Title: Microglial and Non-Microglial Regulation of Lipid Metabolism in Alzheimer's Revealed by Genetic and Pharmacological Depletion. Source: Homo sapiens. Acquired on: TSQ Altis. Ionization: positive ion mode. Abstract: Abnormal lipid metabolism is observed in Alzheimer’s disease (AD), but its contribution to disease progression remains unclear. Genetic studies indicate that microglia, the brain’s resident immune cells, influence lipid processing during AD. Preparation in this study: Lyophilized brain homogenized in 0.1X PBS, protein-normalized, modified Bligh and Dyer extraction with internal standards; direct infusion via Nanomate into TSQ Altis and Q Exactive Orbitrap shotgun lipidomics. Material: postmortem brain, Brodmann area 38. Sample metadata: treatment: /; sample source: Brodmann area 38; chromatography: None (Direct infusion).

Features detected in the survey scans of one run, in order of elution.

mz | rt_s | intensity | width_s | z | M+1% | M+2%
655.1 | 355 | 2.8e5 | 7 | - | - | -
944.4 | 355 | 2.7e5 | 6 | - | - | -
958.0 | 355 | 2.5e5 | 8 | - | - | -
723.7 | 356 | 5.8e5 | 9 | - | - | -
691.1 | 356 | 3.1e5 | 14 | - | - | -
667.7 | 356 | 2.6e5 | 5 | - | - | -
725.2 | 357 | 3.6e5 | 6 | - | - | -
728.1 | 357 | 2.8e5 | 10 | - | - | -
692.2 | 358 | 4.2e5 | 6 | - | - | -
640.1 | 358 | 3.8e5 | 18 | - | - | -
923.6 | 358 | 2.7e5 | 8 | - | - | -
618.6 | 358 | 2.4e5 | 29 | - | - | -
617.3 | 358 | 2.7e5 | 21 | - | - | -
827.6 | 359 | 3.1e5 | 30 | - | - | -
830.9 | 359 | 3.0e5 | 5 | - | - | -
700.2 | 359 | 2.8e5 | 8 | - | - | -
730.1 | 359 | 2.7e5 | 5 | - | - | -
732.8 | 359 | 2.6e5 | 6 | - | - | -
943.8 | 360 | 6.1e5 | 18 | - | - | -
748.3 | 360 | 4.9e5 | 36 | - | - | -
635.6 | 360 | 3.2e5 | 18 | - | - | -
868.4 | 360 | 3.1e5 | 22 | - | - | -
749.8 | 360 | 3.0e5 | 5 | - | - | -
845.1 | 360 | 2.8e5 | 9 | - | - | -
603.8 | 360 | 2.7e5 | 10 | - | - | -
973.7 | 360 | 2.6e5 | 26 | - | - | -
621.2 | 361 | 4.2e5 | 8 | - | - | -
824.6 | 361 | 3.7e5 | 34 | 1 | 54 | -
744.1 | 361 | 3.3e5 | 19 | - | - | -
703.4 | 361 | 2.9e5 | 18 | - | - | -
623.0 | 361 | 2.5e5 | 6 | - | - | -
643.5 | 362 | 3.1e5 | 10 | - | - | -
645.6 | 362 | 5.0e5 | 18 | - | - | -
644.5 | 362 | 4.5e5 | 6 | - | - | -
710.8 | 362 | 4.5e5 | 11 | - | - | -
675.7 | 362 | 2.9e5 | 8 | - | - | -
719.5 | 362 | 2.8e5 | 21 | - | - | -
905.8 | 362 | 2.4e5 | 48 | - | - | -
858.6 | 362 | 2.4e5 | 33 | - | - | -
880.4 | 362 | 2.3e5 | 45 | - | - | -
637.8 | 363 | 3.4e5 | 5 | - | - | -
745.1 | 363 | 2.7e5 | 12 | - | - | -
666.2 | 364 | 5.7e5 | 9 | 1 | 53 | -
852.7 | 364 | 2.7e5 | 16 | - | - | -
612.9 | 364 | 2.4e5 | 15 | - | - | -
901.8 | 365 | 8.7e5 | 7 | - | - | -
900.6 | 365 | 3.8e5 | 26 | - | - | -
626.7 | 365 | 2.7e5 | 11 | - | - | -
871.6 | 365 | 2.6e5 | 51 | - | - | -
960.0 | 366 | 3.5e5 | 11 | - | - | -
649.0 | 366 | 2.9e5 | 11 | - | - | -
746.3 | 366 | 2.8e5 | 13 | - | - | -
638.2 | 366 | 2.7e5 | 7 | - | - | -
633.0 | 366 | 2.3e5 | 8 | - | - | -
955.5 | 367 | 3.5e5 | 4 | 1 | 36 | -
683.7 | 367 | 3.5e5 | 10 | - | - | -
643.1 | 367 | 2.7e5 | 15 | - | - | -
920.4 | 367 | 2.4e5 | 18 | - | - | -
986.7 | 367 | 2.3e5 | 19 | - | - | -
698.9 | 368 | 3.4e5 | 10 | - | - | -
706.1 | 368 | 2.9e5 | 16 | - | - | -
640.2 | 368 | 2.8e5 | 6 | - | - | -
646.2 | 368 | 2.8e5 | 7 | - | - | -
983.6 | 368 | 2.6e5 | 5 | - | - | -
629.1 | 368 | 2.3e5 | 8 | - | - | -
808.9 | 369 | 4.6e5 | 14 | - | - | -
747.7 | 369 | 3.6e5 | 15 | - | - | -
703.1 | 369 | 3.3e5 | 20 | - | - | -
655.4 | 369 | 3.1e5 | 27 | - | - | -
612.4 | 369 | 2.7e5 | 18 | - | - | -
663.3 | 369 | 2.7e5 | 18 | - | - | -
971.3 | 369 | 2.6e5 | 27 | - | - | -
672.5 | 369 | 2.4e5 | 26 | - | - | -
746.8 | 370 | 4.0e5 | 46 | - | - | -
745.6 | 370 | 3.5e5 | 22 | - | - | -
772.2 | 370 | 3.4e5 | 14 | - | - | -
639.9 | 370 | 3.2e5 | 7 | - | - | -
625.8 | 370 | 2.9e5 | 23 | - | - | -
619.0 | 370 | 2.8e5 | 21 | - | - | -
634.7 | 370 | 2.7e5 | 13 | - | - | -
862.9 | 370 | 2.5e5 | 14 | - | - | -
938.6 | 370 | 2.4e5 | 27 | - | - | -
854.5 | 370 | 4.1e5 | 32 | - | - | -
709.9 | 370 | 3.5e5 | 6 | - | - | -
871.4 | 370 | 2.4e5 | 34 | - | - | -
826.0 | 371 | 3.0e5 | 10 | 1 | 80 | -
632.7 | 371 | 2.8e5 | 16 | - | - | -
839.8 | 371 | 2.6e5 | 25 | - | - | -
600.9 | 371 | 2.6e5 | 9 | - | - | -
728.9 | 371 | 2.4e5 | 18 | - | - | -
970.9 | 371 | 2.3e5 | 55 | - | - | -
667.0 | 372 | 2.9e5 | 8 | - | - | -
884.1 | 372 | 2.8e5 | 22 | - | - | -
697.9 | 372 | 2.8e5 | 6 | - | - | -
699.7 | 372 | 2.6e5 | 19 | - | - | -
878.4 | 372 | 2.5e5 | 16 | - | - | -
617.7 | 373 | 2.7e5 | 24 | - | - | -
642.2 | 373 | 2.5e5 | 15 | - | - | -
901.6 | 374 | 6.0e5 | 7 | - | - | -
899.6 | 374 | 4.6e5 | 9 | 1 | 82 | -
914.9 | 374 | 3.9e5 | 38 | - | - | -
622.9 | 374 | 2.8e5 | 6 | - | - | -
633.4 | 374 | 2.9e5 | 49 | - | - | -
662.8 | 374 | 2.7e5 | 8 | - | - | -
868.8 | 374 | 2.4e5 | 6 | 1 | 87 | -
709.4 | 375 | 5.4e5 | 41 | - | - | -
733.2 | 375 | 3.7e5 | 21 | - | - | -
622.4 | 375 | 3.2e5 | 35 | - | - | -
609.7 | 375 | 3.1e5 | 17 | - | - | -
857.7 | 375 | 3.0e5 | 20 | - | - | -
884.4 | 375 | 2.8e5 | 25 | - | - | -
935.0 | 375 | 2.6e5 | 10 | - | - | -
716.2 | 375 | 2.5e5 | 47 | - | - | -
619.5 | 375 | 2.5e5 | 11 | - | - | -
928.0 | 376 | 5.2e5 | 14 | - | - | -
700.8 | 376 | 3.6e5 | 4 | - | - | -
654.6 | 376 | 3.2e5 | 27 | - | - | -
846.1 | 376 | 2.6e5 | 8 | - | - | -
630.5 | 377 | 3.6e5 | 10 | - | - | -
777.4 | 377 | 3.5e5 | 6 | - | - | -
615.0 | 377 | 2.9e5 | 38 | - | - | -
753.0 | 378 | 4.5e5 | 6 | - | - | -
658.0 | 378 | 3.6e5 | 18 | - | - | -
732.7 | 378 | 3.0e5 | 8 | - | - | -
882.5 | 378 | 2.8e5 | 14 | - | - | -
675.4 | 378 | 4.1e5 | 335 | - | - | -
771.8 | 378 | 3.5e5 | 13 | - | - | -
611.8 | 378 | 2.8e5 | 31 | - | - | -
920.6 | 378 | 2.6e5 | 46 | - | - | -
702.7 | 378 | 2.4e5 | 14 | - | - | -
971.9 | 378 | 2.4e5 | 56 | - | - | -
778.9 | 379 | 3.9e5 | 10 | - | - | -
638.5 | 379 | 3.8e5 | 22 | 1 | 62 | -
823.9 | 379 | 2.8e5 | 16 | - | - | -
731.1 | 379 | 2.7e5 | 10 | - | - | -
715.3 | 379 | 2.4e5 | 4 | - | - | -
611.3 | 380 | 3.9e5 | 18 | - | - | -
725.8 | 380 | 3.2e5 | 14 | - | - | -
657.0 | 380 | 2.8e5 | 22 | - | - | -
878.8 | 380 | 2.5e5 | 36 | - | - | -
746.0 | 380 | 2.4e5 | 7 | - | - | -
604.6 | 381 | 4.3e5 | 6 | - | - | -
670.0 | 381 | 3.4e5 | 6 | - | - | -
728.4 | 381 | 3.1e5 | 17 | 1 | 71 | -
750.6 | 382 | 6.2e5 | 65 | - | - | -
650.0 | 382 | 3.2e5 | 15 | - | - | -
941.4 | 382 | 2.4e5 | 7 | - | - | -
807.3 | 382 | 2.3e5 | 6 | - | - | -
601.3 | 382 | 3.6e5 | 46 | - | - | -
843.6 | 382 | 2.7e5 | 18 | - | - | -
614.6 | 382 | 2.6e5 | 24 | - | - | -
901.6 | 383 | 5.4e5 | 5 | - | - | -
733.5 | 384 | 4.1e5 | 36 | - | - | -
624.8 | 384 | 2.8e5 | 30 | - | - | -
690.6 | 384 | 2.4e5 | 30 | - | - | -
678.4 | 385 | 2.6e5 | 10 | - | - | -
844.2 | 385 | 2.6e5 | 3 | - | - | -
869.5 | 385 | 2.3e5 | 6 | - | - | -
605.7 | 386 | 3.8e5 | 14 | - | - | -
676.5 | 386 | 3.3e5 | 38 | - | - | -
899.9 | 386 | 2.8e5 | 10 | - | - | -
845.0 | 386 | 2.6e5 | 6 | - | - | -
763.1 | 386 | 3.4e5 | 8 | - | - | -
642.6 | 386 | 3.1e5 | 44 | - | - | -
717.6 | 386 | 2.9e5 | 63 | - | - | -
612.8 | 386 | 2.7e5 | 8 | - | - | -
659.5 | 386 | 2.7e5 | 7 | - | - | -
744.0 | 386 | 2.5e5 | 7 | - | - | -
916.6 | 387 | 4.1e5 | 6 | - | - | -
915.4 | 387 | 3.9e5 | 10 | - | - | -
632.8 | 387 | 3.4e5 | 7 | - | - | -
773.3 | 387 | 3.3e5 | 5 | - | - | -
810.9 | 387 | 2.9e5 | 5 | - | - | -
890.6 | 387 | 2.9e5 | 27 | - | - | -
729.9 | 387 | 2.8e5 | 16 | - | - | -
920.0 | 387 | 2.6e5 | 18 | - | - | -
904.8 | 387 | 2.4e5 | 30 | - | - | -
654.9 | 388 | 3.8e5 | 14 | - | - | -
639.3 | 388 | 3.5e5 | 18 | - | - | -
664.6 | 388 | 3.4e5 | 32 | - | - | -
660.3 | 388 | 3.4e5 | 9 | - | - | -
728.6 | 388 | 3.1e5 | 25 | - | - | -
883.8 | 388 | 2.7e5 | 18 | - | - | -
828.2 | 388 | 2.6e5 | 9 | - | - | -
623.9 | 388 | 2.4e5 | 6 | - | - | -
666.1 | 389 | 2.9e5 | 14 | - | - | -
619.9 | 389 | 2.6e5 | 11 | - | - | -
971.7 | 389 | 2.4e5 | 14 | 1 | 69 | -
705.7 | 390 | 4.7e5 | 12 | 1 | 69 | -
705.1 | 390 | 4.0e5 | 45 | - | - | -
957.3 | 391 | 4.3e5 | 6 | 1 | 69 | -
928.7 | 391 | 3.6e5 | 19 | - | - | -
956.3 | 391 | 2.6e5 | 9 | - | - | -
987.9 | 391 | 2.6e5 | 24 | - | - | -
896.5 | 391 | 2.5e5 | 29 | - | - | -
674.5 | 392 | 3.8e5 | 11 | - | - | -
647.2 | 392 | 3.3e5 | 6 | - | - | -
731.2 | 392 | 3.0e5 | 22 | - | - | -
605.0 | 392 | 2.8e5 | 13 | - | - | -
859.1 | 392 | 2.6e5 | 34 | - | - | -
